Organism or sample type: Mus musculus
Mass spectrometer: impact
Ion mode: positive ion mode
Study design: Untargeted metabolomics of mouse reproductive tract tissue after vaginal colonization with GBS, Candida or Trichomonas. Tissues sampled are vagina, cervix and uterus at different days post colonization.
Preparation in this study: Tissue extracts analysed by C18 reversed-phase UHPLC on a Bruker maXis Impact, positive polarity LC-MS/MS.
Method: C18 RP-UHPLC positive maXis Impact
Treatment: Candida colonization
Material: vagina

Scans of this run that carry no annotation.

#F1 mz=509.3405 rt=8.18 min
- 488.320 [2]
- 488.817 [1]
- 506.331 [1]
- 506.836 [1]
- 509.340 [100]

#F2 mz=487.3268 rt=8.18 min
- 115.074 [1]
- 142.939 [2]
- 144.935 [1]
- 157.123 [1]
- 203.111 [1]
- 466.301 [2]
- 466.805 [1]
- 484.241 [2]
- 484.315 [2]
- 484.820 [1]
- 485.242 [1]
- 487.327 [100]

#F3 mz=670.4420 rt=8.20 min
- 157.121 [2]
- 184.076 [1]
- 634.427 [2]
- 634.933 [2]
- 649.420 [1]
- 649.925 [1]
- 666.736 [1]
- 666.905 [1]
- 667.076 [2]
- 667.405 [3]
- 667.745 [1]
- 667.937 [1]
- 668.438 [1]
- 670.442 [100]

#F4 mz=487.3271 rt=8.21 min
- 466.303 [2]
- 466.807 [1]
- 484.239 [1]
- 484.318 [1]
- 484.819 [1]
- 487.327 [100]

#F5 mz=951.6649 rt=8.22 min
- 951.664 [100]

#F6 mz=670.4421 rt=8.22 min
- 117.091 [1]
- 157.123 [1]
- 184.073 [1]
- 634.432 [3]
- 634.930 [3]
- 635.435 [1]
- 649.428 [1]
- 649.926 [1]
- 666.738 [1]
- 666.903 [1]
- 667.069 [2]
- 667.404 [4]
- 667.735 [2]
- 670.443 [100]

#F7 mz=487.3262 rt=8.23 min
- 466.303 [2]
- 466.805 [1]
- 484.316 [1]
- 484.818 [1]
- 487.326 [100]

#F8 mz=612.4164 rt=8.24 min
- 117.091 [1]
- 612.416 [100]

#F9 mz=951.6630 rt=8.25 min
- 951.662 [100]

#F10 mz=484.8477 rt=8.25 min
- 142.939 [34]
- 157.122 [24]
- 203.112 [18]
- 232.132 [9]
- 249.102 [11]
- 289.131 [11]
- 307.143 [12]
- 347.174 [12]
- 371.240 [7]
- 405.216 [15]
- 429.281 [10]
- 466.303 [100]
- 466.804 [32]
- 483.237 [45]

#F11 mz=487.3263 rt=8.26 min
- 466.303 [1]
- 466.805 [1]
- 484.319 [1]
- 484.820 [1]
- 487.326 [100]

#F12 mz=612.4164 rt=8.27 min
- 609.406 [1]
- 612.417 [100]

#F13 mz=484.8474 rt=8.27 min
- 142.938 [25]
- 157.122 [22]
- 191.060 [10]
- 203.111 [24]
- 249.100 [14]
- 307.141 [11]
- 347.173 [17]
- 371.246 [10]
- 405.216 [11]
- 463.260 [9]
- 466.302 [100]
- 466.804 [48]
- 467.304 [14]
- 483.237 [33]

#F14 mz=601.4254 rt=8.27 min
- 117.091 [100]
- 157.122 [12]
- 175.132 [52]
- 233.175 [30]
- 255.156 [12]
- 313.199 [26]
- 331.209 [19]
- 371.239 [28]
- 389.253 [37]
- 429.280 [17]
- 447.292 [43]
- 487.326 [16]
- 505.336 [23]
- 563.379 [27]

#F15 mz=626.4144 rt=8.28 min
- 157.124 [1]
- 175.133 [1]
- 478.999 [1]
- 541.009 [2]
- 605.392 [1]
- 605.903 [1]
- 622.034 [1]
- 623.033 [19]
- 623.403 [1]
- 623.908 [1]
- 624.037 [6]
- 624.411 [1]
- 624.912 [1]
- 626.414 [100]

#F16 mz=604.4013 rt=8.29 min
- 117.091 [11]
- 175.133 [8]
- 233.176 [3]
- 255.156 [2]
- 313.198 [4]
- 331.211 [3]
- 371.241 [3]
- 389.253 [7]
- 447.294 [8]
- 505.335 [5]
- 563.379 [3]
- 601.391 [4]
- 601.729 [3]
- 604.401 [100]

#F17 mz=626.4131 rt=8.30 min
- 157.123 [1]
- 478.993 [1]
- 487.326 [3]
- 495.310 [2]
- 541.010 [3]
- 559.023 [1]
- 605.394 [1]
- 622.032 [1]
- 623.035 [28]
- 623.389 [1]
- 623.904 [1]
- 624.036 [7]
- 624.398 [1]
- 626.415 [100]

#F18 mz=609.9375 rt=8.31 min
- 117.092 [100]
- 157.104 [26]
- 175.134 [64]
- 186.124 [31]
- 233.175 [33]
- 313.201 [41]
- 331.212 [30]
- 371.243 [35]
- 389.252 [52]
- 447.296 [51]
- 505.337 [43]
- 563.370 [25]
- 606.399 [29]
- 608.361 [28]

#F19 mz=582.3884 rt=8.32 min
- 157.123 [1]
- 184.074 [2]
- 301.212 [2]
- 532.342 [1]
- 532.841 [1]
- 561.368 [1]
- 561.870 [1]
- 579.374 [1]
- 579.880 [1]
- 580.381 [1]
- 582.389 [100]

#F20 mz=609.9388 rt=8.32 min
- 117.091 [100]
- 175.133 [77]
- 184.072 [40]
- 186.124 [47]
- 255.155 [31]
- 313.199 [38]
- 331.208 [40]
- 339.289 [97]
- 371.239 [33]
- 389.251 [66]
- 447.297 [87]
- 505.336 [54]
- 563.377 [38]
- 606.398 [37]

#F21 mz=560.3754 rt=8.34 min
- 301.213 [5]
- 302.216 [1]
- 478.328 [1]
- 519.263 [2]
- 539.350 [1]
- 539.852 [1]
- 557.366 [2]
- 557.864 [1]
- 558.029 [1]
- 558.372 [1]
- 560.375 [100]

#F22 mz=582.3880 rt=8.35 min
- 157.122 [1]
- 184.073 [1]
- 301.211 [1]
- 532.343 [1]
- 561.359 [1]
- 561.861 [1]
- 579.376 [1]
- 580.380 [1]
- 582.390 [100]

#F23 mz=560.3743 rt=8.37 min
- 301.213 [6]
- 302.216 [2]
- 359.241 [1]
- 519.264 [2]
- 520.263 [1]
- 539.355 [1]
- 539.851 [1]
- 557.366 [2]
- 557.696 [2]
- 558.037 [1]
- 558.366 [1]
- 560.374 [100]

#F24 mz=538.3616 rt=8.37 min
- 115.077 [1]
- 117.092 [1]
- 329.088 [2]
- 330.093 [1]
- 331.217 [3]
- 478.331 [4]
- 479.332 [1]
- 497.279 [2]
- 498.284 [1]
- 517.339 [2]
- 535.363 [1]
- 535.858 [1]
- 536.357 [1]
- 538.362 [100]

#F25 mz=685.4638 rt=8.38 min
- 117.090 [2]
- 157.121 [1]
- 175.134 [2]
- 184.073 [2]
- 317.211 [2]
- 335.220 [3]
- 373.240 [1]
- 391.249 [2]
- 681.934 [3]
- 682.439 [2]
- 683.394 [1]
- 683.443 [6]
- 683.937 [1]
- 685.465 [100]

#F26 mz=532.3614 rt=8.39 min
- 184.073 [3]
- 277.146 [3]
- 313.204 [4]
- 329.090 [8]
- 331.217 [6]
- 337.199 [3]
- 343.192 [5]
- 347.102 [3]
- 361.205 [3]
- 464.351 [3]
- 478.326 [8]
- 529.355 [3]
- 530.364 [3]
- 532.361 [100]

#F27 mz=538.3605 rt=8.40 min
- 157.124 [1]
- 331.217 [1]
- 478.330 [1]
- 497.282 [1]
- 517.336 [2]
- 517.838 [1]
- 535.351 [1]
- 535.852 [1]
- 536.353 [1]
- 538.360 [100]

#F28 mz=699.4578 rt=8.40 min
- 157.122 [1]
- 184.074 [2]
- 333.202 [1]
- 339.289 [1]
- 663.453 [1]
- 695.752 [1]
- 695.930 [1]
- 696.083 [2]
- 696.169 [1]
- 696.411 [2]
- 696.666 [1]
- 697.414 [1]
- 697.458 [1]
- 699.458 [100]

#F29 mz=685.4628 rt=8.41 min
- 101.062 [1]
- 157.123 [1]
- 175.133 [1]
- 184.073 [2]
- 317.210 [3]
- 335.216 [3]
- 391.247 [2]
- 681.930 [1]
- 682.145 [1]
- 682.391 [1]
- 682.433 [1]
- 682.946 [2]
- 683.439 [2]
- 685.464 [100]

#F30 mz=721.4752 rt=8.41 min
- 99.080 [1]
- 117.094 [1]
- 157.122 [3]
- 184.072 [23]
- 185.078 [2]
- 685.466 [2]
- 685.964 [2]
- 718.174 [1]
- 718.437 [2]
- 718.579 [1]
- 719.442 [3]
- 719.750 [2]
- 719.968 [1]
- 721.475 [100]
